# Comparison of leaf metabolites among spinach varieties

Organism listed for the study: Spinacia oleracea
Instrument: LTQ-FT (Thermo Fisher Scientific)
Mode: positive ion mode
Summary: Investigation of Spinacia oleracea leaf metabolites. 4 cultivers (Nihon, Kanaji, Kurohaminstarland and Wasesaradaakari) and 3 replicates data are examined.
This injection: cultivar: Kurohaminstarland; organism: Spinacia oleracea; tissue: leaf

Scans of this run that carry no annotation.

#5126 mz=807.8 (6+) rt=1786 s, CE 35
Vs, above 50% of base peak: 760.0,1013.2 | S, 15-50%: 742.0,840.8,919.2,1012.5 | M, 4-15%: 846.8,847.6,900.1,903.4

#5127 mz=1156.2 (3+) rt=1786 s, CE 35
Vs, above 50% of base peak: 1123.4,1126.5 | S, 15-50%: 1094.5,1103.3,1111.3,1117.3,1118.1,1120.8,1141.4,1502.4

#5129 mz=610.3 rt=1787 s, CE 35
Vs, above 50% of base peak: 397.2,398.2,448.2,449.2 | S, 15-50%: 195.1,578.3 | M, 4-15%: 366.3,436.2,437.2,577.3

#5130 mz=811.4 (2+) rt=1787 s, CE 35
Vs, above 50% of base peak: 736.9 | S, 15-50%: 680.2,788.5,1165.5 | M, 4-15%: 666.3,681.0,722.8,793.4,1164.5,1222.5

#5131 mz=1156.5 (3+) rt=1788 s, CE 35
Vs, above 50% of base peak: 1093.6,1117.4,1123.0,1126.6 | S, 15-50%: 1079.7,1108.4,1111.9,1114.0,1135.9,1502.3

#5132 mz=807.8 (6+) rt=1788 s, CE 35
Vs, above 50% of base peak: 759.9,1013.0 | S, 15-50%: 741.8,841.0,847.2,903.4,919.1,1120.7 | M, 4-15%: 685.4,899.8

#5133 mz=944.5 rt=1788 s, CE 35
Vs, above 50% of base peak: 873.7,916.7

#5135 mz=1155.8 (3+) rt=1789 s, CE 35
Vs, above 50% of base peak: 1117.5,1123.3,1126.7 | S, 15-50%: 1088.1,1093.9,1108.4,1135.3,1141.3,1396.1,1502.4

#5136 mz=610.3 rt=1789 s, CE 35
Vs, above 50% of base peak: 397.2,398.2,448.2,449.3 | S, 15-50%: 195.1,578.2 | M, 4-15%: 236.1,366.2,369.2,437.2

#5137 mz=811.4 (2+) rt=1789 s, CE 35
Vs, above 50% of base peak: 680.2,736.8 | S, 15-50%: 666.4,737.5,788.5,1165.5 | M, 4-15%: 681.0,722.7,793.6,1164.5

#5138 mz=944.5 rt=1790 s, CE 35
Vs, above 50% of base peak: 603.3,634.1,868.5,899.3,916.4 | S, 15-50%: 445.3

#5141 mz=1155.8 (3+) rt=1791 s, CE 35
Vs, above 50% of base peak: 1123.2,1126.6,1502.1 | S, 15-50%: 1087.5,1093.6,1111.8,1117.5,1135.3,1141.1,1395.7

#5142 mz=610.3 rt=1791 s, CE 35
Vs, above 50% of base peak: 397.2,398.2,448.2,449.2 | S, 15-50%: 195.1,578.2 | M, 4-15%: 365.2,366.2,368.1,437.1

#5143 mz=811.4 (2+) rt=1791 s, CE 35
Vs, above 50% of base peak: 680.4,736.7 | S, 15-50%: 722.9,737.4,788.5,1165.5 | M, 4-15%: 666.2,793.7,1164.5,1222.5

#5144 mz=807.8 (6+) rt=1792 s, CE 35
Vs, above 50% of base peak: 760.0,1012.9 | S, 15-50%: 685.3,741.9,840.7,847.0,900.1,903.4,919.1 | M, 4-15%: 904.1

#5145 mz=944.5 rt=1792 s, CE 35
Vs, above 50% of base peak: 674.6,712.6,782.6,825.5 | S, 15-50%: 875.6

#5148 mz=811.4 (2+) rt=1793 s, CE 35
Vs, above 50% of base peak: 680.2,736.7 | S, 15-50%: 666.4,737.4,1165.5 | M, 4-15%: 681.0,722.8,788.3,789.0,793.7

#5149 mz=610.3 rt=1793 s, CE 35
Vs, above 50% of base peak: 397.2,398.2,448.2,449.2 | S, 15-50%: 195.1,578.3 | M, 4-15%: 366.2,369.2,436.2,437.2

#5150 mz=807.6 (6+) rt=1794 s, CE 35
Vs, above 50% of base peak: 759.9,1012.9 | S, 15-50%: 685.6,742.0,840.6,919.0 | M, 4-15%: 696.4,790.7,900.1,1120.7

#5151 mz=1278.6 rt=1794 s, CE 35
Vs, above 50% of base peak: 1261.4

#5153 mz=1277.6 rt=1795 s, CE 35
Vs, above 50% of base peak: 787.2,1198.7

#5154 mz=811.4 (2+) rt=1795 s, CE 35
Vs, above 50% of base peak: 736.9 | S, 15-50%: 680.2,722.9 | M, 4-15%: 666.5,681.0,788.3,1066.4,1164.4,1165.4,1222.6

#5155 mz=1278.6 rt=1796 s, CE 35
Vs, above 50% of base peak: 1247.8 | S, 15-50%: 991.5,1101.6,1168.1

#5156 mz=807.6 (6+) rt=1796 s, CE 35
Vs, above 50% of base peak: 759.9,1013.1 | S, 15-50%: 685.4,741.7,840.7,846.8,900.0,903.5,919.1,1012.4

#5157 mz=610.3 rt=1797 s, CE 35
Vs, above 50% of base peak: 397.2,398.3,448.2,449.3 | S, 15-50%: 195.1,578.3 | M, 4-15%: 366.2,369.3,436.1,437.2

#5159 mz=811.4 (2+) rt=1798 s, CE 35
Vs, above 50% of base peak: 680.2,736.8 | S, 15-50%: 681.0,737.5,788.3,1165.5 | M, 4-15%: 666.4,722.7,793.7,1222.5

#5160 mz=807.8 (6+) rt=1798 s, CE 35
Vs, above 50% of base peak: 759.9,1012.9 | S, 15-50%: 741.7,840.7,846.9,900.1,903.6,918.9,919.6,1120.9

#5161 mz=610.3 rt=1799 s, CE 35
Vs, above 50% of base peak: 397.2,398.2,449.3 | S, 15-50%: 195.1,448.3,578.3 | M, 4-15%: 236.3,366.3,369.1,437.2

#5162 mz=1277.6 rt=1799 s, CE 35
Vs, above 50% of base peak: 1101.8

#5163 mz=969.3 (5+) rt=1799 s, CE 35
Vs, above 50% of base peak: 1120.4 | S, 15-50%: 741.6 | M, 4-15%: 677.7,732.7,733.5,840.6,1012.5,1124.3,1195.8,1233.6

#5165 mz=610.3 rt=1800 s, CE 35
Vs, above 50% of base peak: 397.3,398.3,448.2,449.2 | S, 15-50%: 195.1,578.4 | M, 4-15%: 366.3,369.3,436.2,437.2

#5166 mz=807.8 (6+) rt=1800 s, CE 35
Vs, above 50% of base peak: 759.9,1012.7 | S, 15-50%: 741.8,840.8,846.9,900.0,903.7,919.1,1013.3,1120.6

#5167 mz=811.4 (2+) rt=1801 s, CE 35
Vs, above 50% of base peak: 680.2,736.8 | S, 15-50%: 666.3,723.0,737.6,788.5,1165.5 | M, 4-15%: 681.0,793.5,1222.5

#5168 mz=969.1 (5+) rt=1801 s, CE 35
Vs, above 50% of base peak: 1120.7 | S, 15-50%: 1121.6,1158.5 | M, 4-15%: 685.6,733.1,741.8,742.5,953.7,1196.3 | W, below 4%: 662.6

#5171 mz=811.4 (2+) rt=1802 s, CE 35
Vs, above 50% of base peak: 736.7 | S, 15-50%: 666.5,680.2,722.9,737.5,788.5,1165.6 | M, 4-15%: 681.0,793.6,1164.7

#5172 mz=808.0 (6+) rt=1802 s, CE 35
Vs, above 50% of base peak: 759.9,1012.8 | S, 15-50%: 742.0,840.6,847.0,900.1,903.6,919.0,1120.7 | M, 4-15%: 685.2

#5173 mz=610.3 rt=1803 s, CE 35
Vs, above 50% of base peak: 397.2,398.2,448.2,449.2 | S, 15-50%: 578.3 | M, 4-15%: 195.1,365.3,366.3,436.1,437.1

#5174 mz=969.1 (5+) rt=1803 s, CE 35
Vs, above 50% of base peak: 1120.8 | M, 4-15%: 629.1,732.9,741.9,742.6,840.7,1013.0,1120.2,1196.2,1518.8

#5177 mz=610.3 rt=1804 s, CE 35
Vs, above 50% of base peak: 397.2,398.2,448.2,449.2 | S, 15-50%: 578.2 | M, 4-15%: 195.1,366.1,368.2,369.2,437.2

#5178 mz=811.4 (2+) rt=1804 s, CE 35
Vs, above 50% of base peak: 680.2,736.7 | S, 15-50%: 666.2,681.0,723.0,737.4,1165.5 | M, 4-15%: 788.3,789.1,793.7

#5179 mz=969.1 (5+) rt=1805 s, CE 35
Vs, above 50% of base peak: 1120.6 | S, 15-50%: 821.4,840.2,1151.4,1257.2 | M, 4-15%: 741.6,846.6,915.7,1166.4,1745.6

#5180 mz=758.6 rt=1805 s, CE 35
Vs, above 50% of base peak: 281.0,478.7,502.5,740.4 | S, 15-50%: 337.6,454.7,510.2,520.1,717.0,726.5

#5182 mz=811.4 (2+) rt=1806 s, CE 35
Vs, above 50% of base peak: 680.5,736.7 | S, 15-50%: 666.2,679.8,722.8,737.4,788.5,1165.5 | M, 4-15%: 1066.5,1164.5

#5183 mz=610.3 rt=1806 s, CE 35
Vs, above 50% of base peak: 397.2,398.2,448.2,449.2 | S, 15-50%: 195.1,437.2,578.3 | M, 4-15%: 366.2,369.2,436.2

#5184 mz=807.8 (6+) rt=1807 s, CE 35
Vs, above 50% of base peak: 759.9,1012.8 | S, 15-50%: 685.3,741.9,840.6,903.6,919.1,1120.3 | M, 4-15%: 846.8,900.1

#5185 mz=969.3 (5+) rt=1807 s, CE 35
Vs, above 50% of base peak: 706.6,1047.3 | S, 15-50%: 506.3,668.4,700.7,899.7,1120.7,1127.1,1683.7 | M, 4-15%: 691.4

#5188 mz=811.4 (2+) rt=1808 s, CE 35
Vs, above 50% of base peak: 680.3,736.7 | S, 15-50%: 666.2,722.9,737.5,788.5,1165.5 | M, 4-15%: 793.7,1164.7,1222.6

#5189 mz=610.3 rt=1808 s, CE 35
Vs, above 50% of base peak: 397.2,398.2,448.2,449.2 | S, 15-50%: 195.1,366.2,578.3 | M, 4-15%: 365.2,436.2,577.5

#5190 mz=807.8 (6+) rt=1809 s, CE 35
Vs, above 50% of base peak: 759.9,1013.1 | S, 15-50%: 741.8,840.5,846.9,900.0,903.3,919.0,1012.4,1120.6

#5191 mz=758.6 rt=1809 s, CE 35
Vs, above 50% of base peak: 478.4,502.3,536.2,575.0,726.4 | S, 15-50%: 520.5,534.7,680.7,681.8,685.1

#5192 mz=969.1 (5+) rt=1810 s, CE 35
Vs, above 50% of base peak: 746.5,879.4

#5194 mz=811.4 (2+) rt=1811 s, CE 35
Vs, above 50% of base peak: 736.9 | S, 15-50%: 680.2,723.0 | M, 4-15%: 666.3,680.8,728.0,788.5,794.0,1165.5,1222.6

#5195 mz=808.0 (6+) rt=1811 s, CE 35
Vs, above 50% of base peak: 759.9,1012.8 | S, 15-50%: 741.8,847.0,903.7,919.0,1120.5 | M, 4-15%: 685.6,840.9,1050.5

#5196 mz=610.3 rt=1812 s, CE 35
Vs, above 50% of base peak: 397.2,398.2,448.2,449.3 | S, 15-50%: 195.2,578.3 | M, 4-15%: 366.2,368.2,436.4,577.5

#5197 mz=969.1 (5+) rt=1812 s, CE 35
Vs, above 50% of base peak: 1120.4 | S, 15-50%: 685.6,807.4,1243.5 | M, 4-15%: 676.3,951.1,1122.9,1158.3,1165.6,1207.3

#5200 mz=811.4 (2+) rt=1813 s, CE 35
Vs, above 50% of base peak: 680.2,737.1 | S, 15-50%: 666.2,722.8,736.5,788.5,1165.5 | M, 4-15%: 681.0,1164.7,1222.6

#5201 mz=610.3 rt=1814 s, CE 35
Vs, above 50% of base peak: 397.2,398.2,448.2,449.2 | S, 15-50%: 366.2,578.2 | M, 4-15%: 195.2,365.2,436.2,437.2

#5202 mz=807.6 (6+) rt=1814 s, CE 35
Vs, above 50% of base peak: 760.0,1013.0 | S, 15-50%: 741.8,840.8,846.8,903.6,919.2,1012.4,1121.0 | M, 4-15%: 742.5

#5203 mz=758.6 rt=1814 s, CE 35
Vs, above 50% of base peak: 478.6,495.9,718.3 | S, 15-50%: 221.5,456.9,468.4,572.3,573.5,578.4,641.3

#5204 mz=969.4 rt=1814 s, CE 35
Vs, above 50% of base peak: 695.4,706.3,733.1,752.2,875.5 | S, 15-50%: 614.8,724.5,815.0,827.3,869.5
